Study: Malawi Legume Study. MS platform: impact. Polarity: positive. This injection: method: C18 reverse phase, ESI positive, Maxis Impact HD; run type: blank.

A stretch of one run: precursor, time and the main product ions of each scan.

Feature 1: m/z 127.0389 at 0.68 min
(81.036;0.054) (84.958;0.325) (102.969;0.096) (108.043;0.092)
(114.976;0.044) (116.971;0.064) (127.039;1.000)

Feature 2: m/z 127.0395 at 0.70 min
(84.959;0.362) (110.061;0.047) (120.981;0.064) (127.039;1.000)

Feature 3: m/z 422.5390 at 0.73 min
(131.006;0.475) (137.011;0.458) (152.992;1.000) (180.985;0.390)
(188.986;0.407) (199.992;0.424) (223.045;0.407) (227.955;0.475)
(239.033;0.458) (256.982;0.458) (279.070;0.441) (328.717;0.491)
(332.799;0.576) (334.898;0.458) (334.934;0.390) (337.113;0.559)
(377.015;0.559) (383.088;0.491) (388.036;0.475) (388.864;0.559)
(402.807;0.458) (412.923;0.390)

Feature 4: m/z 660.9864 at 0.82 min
(137.133;0.435) (290.924;0.521) (294.837;0.435) (300.048;0.543)
(327.121;0.891) (327.945;0.435) (347.197;0.717) (374.841;0.587)
(404.820;0.565) (528.789;0.500) (529.829;0.543) (534.286;0.717)
(546.988;0.630) (566.899;0.391) (587.324;0.435) (594.398;0.456)
(594.535;0.804) (608.443;0.695) (618.719;0.413) (621.954;0.391)
(657.340;0.760) (660.982;1.000)

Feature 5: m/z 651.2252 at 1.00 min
(220.960;0.059) (286.858;0.068) (337.034;0.082) (337.107;1.000)
(338.107;0.180) (339.299;0.046) (366.831;0.064) (393.940;0.064)
(417.104;0.059) (446.883;0.048) (500.811;0.043) (505.874;0.059)
(509.514;0.046) (513.824;0.066) (532.030;0.052) (533.890;0.084)
(537.901;0.048) (558.944;0.050) (575.073;0.061) (581.566;0.048)
(612.884;0.073) (622.028;0.144)

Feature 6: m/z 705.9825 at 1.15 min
(224.100;0.064) (229.949;0.088) (235.912;0.064) (250.110;0.094)
(308.178;0.133) (328.013;0.077) (362.945;0.064) (365.847;0.072)
(453.310;0.075) (479.274;0.119) (479.551;0.088) (513.507;0.116)
(514.511;0.105) (514.787;0.055) (527.188;0.058) (540.025;0.052)
(543.000;0.055) (583.472;0.064) (602.027;0.052) (644.013;1.000)
(664.406;0.102) (705.983;0.080)

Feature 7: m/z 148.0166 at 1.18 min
(84.958;0.333) (94.949;0.410) (105.034;1.000) (113.027;0.410)
(115.039;0.385) (130.009;0.244) (130.089;0.359) (134.040;0.397)

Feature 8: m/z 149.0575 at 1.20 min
(80.951;0.039) (105.034;0.115) (105.951;0.050) (126.019;0.043)
(132.002;0.082) (134.155;0.054) (149.059;1.000)

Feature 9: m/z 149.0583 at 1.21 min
(88.011;0.047) (95.044;0.055) (97.000;0.041) (105.033;0.316)
(120.026;0.051) (122.020;0.072) (130.003;0.033) (131.084;0.057)
(132.003;0.051) (132.109;0.066) (140.952;0.045) (146.043;0.064)
(149.060;1.000)

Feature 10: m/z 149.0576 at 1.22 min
(95.077;0.024) (97.029;0.022) (102.972;0.035) (105.035;0.101)
(114.023;0.042) (121.028;0.022) (126.023;0.035) (126.975;0.028)
(126.999;0.024) (130.049;0.030) (130.094;0.032) (132.004;0.064)
(134.993;0.029) (140.030;0.029) (145.051;0.029) (147.028;0.039)
(149.060;1.000)

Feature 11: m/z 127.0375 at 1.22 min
(83.008;0.074) (84.959;0.196) (115.943;0.049) (116.972;0.042)
(120.979;0.119) (122.047;0.062) (127.039;1.000)

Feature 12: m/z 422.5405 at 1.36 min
(131.000;0.817) (133.102;0.417) (167.004;0.417) (167.021;0.433)
(186.944;0.433) (192.892;0.350) (201.002;0.467) (233.902;0.600)
(237.018;0.400) (239.083;0.433) (245.975;0.383) (247.926;0.400)
(252.919;0.450) (327.978;0.433) (331.207;0.550) (350.188;0.433)
(360.440;0.433) (375.452;0.433) (376.753;0.400) (377.019;1.000)
(386.023;0.400) (399.139;0.500)

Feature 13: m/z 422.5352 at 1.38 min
(129.104;0.513) (130.967;0.303) (130.998;0.329) (149.000;0.395)
(167.022;1.000) (177.052;0.329) (246.983;0.803) (253.273;0.513)
(258.937;0.303) (266.938;0.500) (274.013;0.329) (288.929;0.421)
(289.057;0.342) (312.123;0.342) (317.129;0.316) (320.032;0.513)
(339.114;0.434) (349.186;0.382) (355.225;0.355) (377.023;0.526)
(377.927;0.460) (388.994;0.355)

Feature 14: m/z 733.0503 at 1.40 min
(131.001;0.331) (149.016;0.260) (192.077;0.220) (290.935;0.220)
(303.146;0.457) (356.077;0.331) (376.869;0.205) (377.017;0.567)
(390.002;0.244) (439.272;0.228) (440.896;0.220) (537.712;0.220)
(540.008;0.291) (558.032;0.220) (566.791;0.236) (593.354;0.220)
(602.020;0.449) (622.028;1.000) (624.032;0.252) (637.998;0.268)
(644.000;0.858) (649.439;0.268)

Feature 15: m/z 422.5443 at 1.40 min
(89.062;0.248) (134.989;0.230) (138.983;0.248) (166.984;0.442)
(170.979;0.248) (180.990;0.416) (204.001;0.248) (237.053;0.363)
(237.935;0.230) (246.984;0.283) (247.933;0.513) (278.869;0.221)
(288.942;0.239) (298.977;0.363) (307.973;0.239) (321.023;0.319)
(336.076;0.292) (338.108;0.248) (350.190;0.319) (376.771;0.575)
(377.015;1.000) (399.195;0.265)

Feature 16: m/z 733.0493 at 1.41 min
(131.003;0.279) (149.012;0.275) (289.952;0.095) (309.914;0.092)
(313.201;0.078) (319.852;0.082) (333.908;0.088) (348.150;0.085)
(377.025;0.275) (377.386;0.082) (377.981;0.092) (381.767;0.088)
(421.503;0.109) (434.062;0.092) (480.872;0.078) (558.012;0.133)
(589.554;0.109) (601.808;0.092) (621.950;0.078) (622.026;1.000)
(627.783;0.088) (644.021;0.085)

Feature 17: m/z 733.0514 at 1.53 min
(115.035;0.137) (131.001;0.316) (149.010;0.091) (152.013;0.144)
(231.136;0.112) (246.924;0.112) (366.719;0.112) (376.735;0.091)
(376.989;0.088) (377.022;0.207) (380.835;0.109) (386.027;0.091)
(391.031;0.105) (448.370;0.116) (508.045;0.168) (558.719;0.102)
(622.029;1.000) (639.460;0.105) (641.005;0.232) (644.023;0.453)
(645.975;0.091) (666.868;0.137)

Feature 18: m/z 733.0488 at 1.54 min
(131.003;0.162) (141.001;0.225) (149.014;0.422) (223.045;0.162)
(266.986;0.197) (301.779;0.150) (338.111;0.139) (376.386;0.145)
(377.025;0.191) (386.023;0.139) (421.850;0.156) (455.987;0.191)
(532.895;0.266) (562.011;0.156) (567.773;0.168) (610.540;0.202)
(622.022;1.000) (630.750;0.162) (644.015;0.601) (691.920;0.156)
(715.205;0.168) (721.860;0.168)

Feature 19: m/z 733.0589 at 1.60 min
(80.946;0.161) (131.001;0.326) (149.013;0.249) (208.064;0.238)
(246.924;0.119) (266.154;0.119) (333.047;0.124) (376.716;0.228)
(376.761;0.166) (377.017;0.316) (397.035;0.145) (421.976;0.155)
(513.896;0.130) (553.845;0.130) (569.368;0.140) (582.032;0.124)
(620.879;0.130) (621.966;0.140) (622.033;1.000) (630.800;0.124)
(643.997;0.456) (644.037;0.275)

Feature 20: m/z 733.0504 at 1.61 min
(115.034;0.281) (149.010;0.359) (176.063;0.198) (223.049;0.180)
(247.932;0.192) (267.938;0.156) (369.388;0.156) (377.014;0.772)
(388.766;0.168) (390.969;0.174) (393.976;0.281) (428.034;0.251)
(455.979;0.275) (467.881;0.186) (476.330;0.198) (582.348;0.198)
(603.508;0.204) (622.034;1.000) (623.022;0.293) (641.502;0.180)
(644.008;0.311) (680.223;0.174)

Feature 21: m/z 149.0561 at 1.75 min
(78.038;0.072) (105.031;0.231) (106.033;0.041) (113.965;0.049)
(130.074;0.056) (133.052;0.068) (149.059;1.000)

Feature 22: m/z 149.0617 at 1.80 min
(105.035;0.121) (106.037;0.036) (123.024;0.028) (126.966;0.030)
(131.090;0.023) (135.039;0.038) (149.060;1.000)

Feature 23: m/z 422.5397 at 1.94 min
(102.969;0.485) (131.000;1.000) (149.013;0.667) (180.993;0.424)
(188.981;0.485) (203.056;0.455) (204.078;0.409) (210.904;0.424)
(221.956;0.439) (285.999;0.485) (315.989;0.439) (317.981;0.470)
(355.050;0.424) (362.176;0.712) (375.999;0.545) (376.457;0.530)
(376.763;0.545) (377.026;0.849) (378.407;0.439) (384.800;0.455)
(386.017;0.682) (420.206;0.439)

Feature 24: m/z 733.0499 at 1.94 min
(120.973;0.121) (149.014;0.148) (217.069;0.148) (261.926;0.106)
(330.896;0.114) (366.970;0.099) (377.020;0.151) (386.008;0.125)
(393.983;0.148) (397.025;0.099) (452.904;0.102) (519.940;0.140)
(519.990;0.117) (536.417;0.095) (538.792;0.106) (573.611;0.099)
(595.025;0.099) (602.033;0.121) (622.029;1.000) (623.016;0.182)
(644.009;0.390) (644.850;0.106)

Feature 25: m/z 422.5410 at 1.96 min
(112.990;0.221) (131.001;0.654) (167.018;0.625) (202.132;0.240)
(209.038;0.317) (219.220;0.269) (221.007;0.221) (223.050;0.269)
(232.983;0.269) (247.026;0.461) (247.921;0.221) (248.917;0.279)
(254.930;0.221) (259.031;0.231) (264.098;0.279) (282.966;0.289)
(287.950;0.250) (377.016;1.000) (378.976;0.240) (380.376;0.336)
(401.066;0.385) (405.944;0.231)

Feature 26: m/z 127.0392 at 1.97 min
(84.043;0.089) (84.958;0.114) (86.095;0.069) (102.969;0.271)
(116.976;0.089) (121.965;0.078) (127.039;1.000)

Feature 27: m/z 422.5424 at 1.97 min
(84.959;0.284) (125.982;0.255) (131.002;1.000) (149.015;0.716)
(152.991;0.853) (167.030;0.382) (180.987;0.274) (199.000;0.657)
(228.986;0.274) (247.926;0.333) (254.917;0.225) (262.865;0.265)
(273.069;0.245) (286.932;0.245) (287.956;0.363) (310.852;0.255)
(313.946;0.235) (365.146;0.245) (376.219;0.274) (376.928;0.245)
(377.010;0.422) (386.029;0.304)

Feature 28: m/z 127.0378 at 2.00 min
(82.066;0.076) (84.042;0.079) (117.933;0.056) (127.041;1.000)

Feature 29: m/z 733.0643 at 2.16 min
(117.072;0.169) (190.038;0.110) (223.935;0.114) (297.993;0.110)
(346.785;0.110) (348.072;0.110) (376.718;0.119) (381.993;0.157)
(391.018;0.110) (397.036;0.110) (413.997;0.136) (435.855;0.140)
(468.944;0.119) (540.015;0.127) (574.331;0.186) (577.321;0.123)
(602.024;0.203) (602.855;0.114) (622.027;1.000) (622.914;0.127)
(623.028;0.114) (644.014;0.343)

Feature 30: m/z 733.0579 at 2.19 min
(113.074;0.166) (149.011;0.225) (153.004;0.154) (288.955;0.177)
(303.138;0.148) (330.850;0.207) (377.018;0.201) (386.029;0.154)
(391.903;0.166) (397.025;0.207) (429.825;0.154) (466.560;0.189)
(542.528;0.249) (576.432;0.189) (581.841;0.172) (621.924;0.166)
(621.984;0.231) (622.027;1.000) (635.802;0.160) (644.011;0.438)
(645.024;0.231) (672.768;0.154)

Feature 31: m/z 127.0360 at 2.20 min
(81.035;0.098) (84.960;0.542) (102.969;0.098) (109.027;0.058)
(113.016;0.071) (127.039;1.000)

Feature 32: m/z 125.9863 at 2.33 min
(84.939;0.069) (84.959;1.000) (102.972;0.125)

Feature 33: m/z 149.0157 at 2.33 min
(90.904;0.313) (101.038;0.373) (105.034;1.000) (106.033;0.403)
(115.010;0.403) (122.019;0.716) (130.084;0.567) (131.001;0.418)
(134.976;0.418) (137.987;0.328) (138.023;0.522) (149.019;0.642)

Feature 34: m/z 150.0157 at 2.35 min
(86.975;0.114) (104.006;0.139) (105.034;0.735) (108.989;0.120)
(122.017;0.430) (124.088;0.184) (127.996;0.133) (128.020;0.108)
(132.006;0.279) (140.952;0.139) (145.022;0.152) (146.989;0.108)
(150.015;1.000)

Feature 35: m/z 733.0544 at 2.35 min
(245.930;0.140) (274.929;0.186) (309.953;0.130) (329.957;0.121)
(353.970;0.121) (376.430;0.167) (377.019;0.604) (459.002;0.149)
(474.270;0.163) (477.990;0.153) (494.484;0.186) (515.651;0.130)
(548.483;0.121) (567.808;0.121) (579.060;0.121) (582.806;0.144)
(602.023;0.153) (613.431;0.130) (616.843;0.121) (622.026;1.000)
(623.030;0.321) (644.012;0.423)

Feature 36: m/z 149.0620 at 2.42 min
(77.038;0.040) (80.994;0.044) (98.997;0.042) (105.034;0.208)
(109.080;0.035) (126.972;0.033) (130.004;0.035) (130.091;0.069)
(132.007;0.071) (149.059;1.000)

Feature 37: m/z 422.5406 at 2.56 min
(86.974;0.292) (89.062;0.514) (126.091;0.458) (129.105;0.389)
(130.997;0.611) (152.993;0.625) (162.980;0.319) (167.024;0.806)
(180.998;1.000) (199.004;0.542) (228.914;0.292) (248.129;0.333)
(301.930;0.292) (338.111;0.333) (342.930;0.486) (351.006;0.319)
(373.962;0.347) (377.009;0.889) (377.985;0.361) (379.014;0.375)
(397.032;0.319) (397.972;0.458)

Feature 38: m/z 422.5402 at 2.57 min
(100.988;0.304) (149.012;0.667) (152.988;0.265) (167.017;0.451)
(168.028;0.245) (198.994;0.265) (205.035;0.314) (210.989;0.304)
(237.048;0.284) (247.929;0.735) (255.065;0.265) (255.962;0.461)
(271.030;0.314) (297.934;0.392) (308.889;0.363) (308.943;0.255)
(328.004;0.274) (330.853;0.245) (367.054;0.461) (377.018;1.000)
(387.910;0.265) (397.028;0.255)

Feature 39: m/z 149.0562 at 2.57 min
(95.048;0.029) (102.968;0.025) (105.034;0.172) (115.015;0.055)
(116.960;0.046) (122.021;0.083) (129.028;0.043) (145.008;0.026)
(149.059;1.000)

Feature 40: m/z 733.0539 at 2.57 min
(130.999;0.395) (149.015;0.204) (225.113;0.191) (233.047;0.284)
(303.143;0.204) (372.816;0.228) (373.899;0.185) (377.020;0.525)
(385.401;0.216) (386.030;0.185) (397.024;0.370) (433.418;0.179)
(469.550;0.222) (502.672;0.210) (540.007;0.210) (600.228;0.185)
(602.028;0.216) (622.021;1.000) (623.040;0.321) (640.970;0.235)
(644.009;0.475) (645.022;0.284)

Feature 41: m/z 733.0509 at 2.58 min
(115.034;0.386) (149.009;0.220) (159.007;0.197) (210.016;0.244)
(262.914;0.268) (303.130;0.213) (337.102;0.205) (377.013;0.425)
(380.817;0.205) (387.031;0.189) (452.949;0.220) (455.818;0.213)
(457.976;0.189) (475.991;0.252) (561.939;0.205) (603.013;0.205)
(612.979;0.205) (622.027;1.000) (623.038;0.236) (644.014;0.638)
(696.065;0.236) (698.025;0.213)

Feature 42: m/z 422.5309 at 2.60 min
(138.975;0.356) (149.013;1.000) (151.003;0.452) (162.922;0.452)
(162.980;0.384) (167.024;0.438) (185.032;0.343) (189.124;0.384)
(212.987;0.356) (246.923;0.548) (257.920;0.343) (265.941;0.370)
(273.019;0.329) (322.210;0.329) (326.980;0.370) (337.108;0.521)
(349.169;0.397) (349.970;0.384) (350.881;0.370) (376.924;0.397)
(377.026;0.794) (397.026;0.384)

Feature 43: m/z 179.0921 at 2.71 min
(96.057;0.056) (111.074;0.080) (111.967;0.053) (120.054;0.062)
(131.045;0.077) (133.946;0.050) (137.081;0.669) (137.982;0.115)
(138.059;0.100) (157.971;0.080) (170.963;0.056) (179.094;1.000)

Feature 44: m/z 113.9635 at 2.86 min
(90.947;0.888) (100.941;0.182) (108.959;0.182) (109.960;0.122)
(113.963;1.000)

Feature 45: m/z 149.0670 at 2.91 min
(104.013;0.089) (105.032;1.000) (109.070;0.074) (110.079;0.074)
(131.073;0.074) (132.006;0.138)

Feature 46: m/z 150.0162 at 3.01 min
(82.013;0.258) (95.049;0.180) (105.032;1.000) (106.037;0.258)
(127.977;0.281) (130.967;0.258) (131.000;0.247) (132.005;0.180)
(140.960;0.382) (145.017;0.303) (150.013;0.539)

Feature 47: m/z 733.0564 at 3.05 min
(131.006;0.444) (149.014;0.762) (214.152;0.214) (288.927;0.222)
(353.138;0.230) (382.189;0.254) (389.231;0.238) (407.042;0.246)
(419.901;0.262) (497.070;0.278) (502.955;0.230) (516.024;0.262)
(518.183;0.238) (524.716;0.222) (549.983;0.222) (566.737;0.365)
(570.975;0.254) (622.036;1.000) (623.033;0.262) (644.012;0.603)
(649.995;0.254) (715.582;0.222)

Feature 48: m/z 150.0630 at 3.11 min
(90.016;0.322) (105.036;0.737) (106.028;0.246) (112.939;0.153)
(121.035;0.144) (127.975;0.153) (132.003;0.458) (132.104;0.246)
(137.036;0.220) (140.951;0.212) (146.979;0.271) (150.063;1.000)

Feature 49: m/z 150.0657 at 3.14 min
(105.033;1.000) (106.033;0.181) (122.018;0.110) (132.003;0.200)
(150.064;0.645)

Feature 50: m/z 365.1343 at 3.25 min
(103.043;0.066) (136.063;0.059) (168.898;0.051) (173.127;0.051)
(193.052;0.074) (209.054;0.071) (212.032;0.069) (227.986;0.051)
(228.009;0.051) (245.069;0.053) (245.111;0.084) (252.912;0.056)
(287.098;0.071) (302.944;0.056) (303.150;0.056) (306.907;0.051)
(316.908;0.061) (341.104;0.051) (348.979;0.051) (363.159;0.079)
(363.229;0.056) (365.136;1.000)

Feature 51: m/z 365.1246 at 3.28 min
(123.088;0.761) (130.998;0.630) (138.051;0.522) (164.051;0.761)
(175.149;0.413) (177.020;0.718) (210.963;0.630) (212.084;0.522)
(219.017;0.587) (246.986;0.413) (259.967;0.630) (265.026;1.000)
(265.935;0.608) (276.970;0.435) (277.995;0.456) (283.908;0.435)
(295.116;0.848) (299.132;0.630) (303.074;0.630) (305.123;0.565)
(340.219;0.522) (342.162;0.500)

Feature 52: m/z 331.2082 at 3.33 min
(106.072;0.067) (116.076;0.072) (125.029;0.041) (149.016;0.040)
(149.059;1.000) (181.041;0.041) (189.110;0.036) (196.017;0.038)
(203.020;0.034) (229.009;0.041) (233.028;0.040) (244.913;0.040)
(255.120;0.034) (257.987;0.096) (270.047;0.041) (271.058;0.036)
(276.076;0.079) (295.182;0.045) (314.920;0.045) (329.194;0.067)
(329.243;0.064) (331.207;0.708)

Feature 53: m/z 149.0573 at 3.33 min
(77.039;0.047) (84.951;0.034) (95.049;0.037) (105.034;0.119)
(130.090;0.054) (147.005;0.033) (149.061;1.000)

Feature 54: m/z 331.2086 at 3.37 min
(113.131;0.029) (149.032;0.065) (149.059;0.818) (150.044;0.029)
(150.065;0.132) (168.110;0.043) (193.102;0.033) (194.948;0.033)
(196.060;0.035) (228.963;0.042) (246.998;0.035) (253.137;0.035)
(259.004;0.033) (262.144;0.035) (270.101;0.055) (281.065;0.038)
(295.886;0.035) (307.982;0.038) (328.188;0.036) (329.190;0.049)
(329.218;0.041) (331.210;1.000)

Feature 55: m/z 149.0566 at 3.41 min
(95.035;0.047) (105.032;0.307) (121.045;0.056) (122.024;0.084)
(122.086;0.058) (130.083;0.058) (140.952;0.032) (149.059;1.000)

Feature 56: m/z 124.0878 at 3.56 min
(99.945;0.044) (112.029;0.078) (113.961;0.044) (124.086;1.000)

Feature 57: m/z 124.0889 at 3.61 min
(80.050;0.056) (83.062;0.048) (102.974;0.038) (106.046;0.031)
(117.951;0.065) (124.087;1.000)

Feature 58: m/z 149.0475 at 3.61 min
(95.048;0.113) (98.017;0.280) (105.032;1.000) (108.084;0.180)
(130.079;0.193) (132.104;0.213)

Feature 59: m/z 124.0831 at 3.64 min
(107.064;0.082) (124.087;1.000)

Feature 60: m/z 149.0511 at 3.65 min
(105.034;1.000) (106.036;0.151) (130.087;0.141) (131.002;0.126)
(132.109;0.271) (134.976;0.105)

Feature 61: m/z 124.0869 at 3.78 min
(84.962;0.091) (124.088;1.000)

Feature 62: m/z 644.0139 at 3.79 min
(80.055;0.070) (89.061;0.057) (133.083;0.109) (134.096;0.047)
(149.059;0.054) (179.044;0.049) (199.096;0.050) (199.124;0.057)
(243.153;0.054) (265.141;0.059) (312.118;0.055) (314.013;0.060)
(337.111;0.082) (437.333;0.069) (452.945;0.054) (480.697;0.050)
(494.912;0.055) (594.139;0.057) (636.211;0.054) (642.020;0.062)
(642.214;0.064) (644.015;1.000)

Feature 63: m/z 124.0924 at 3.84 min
(83.063;0.889) (84.045;1.000) (115.965;0.741)
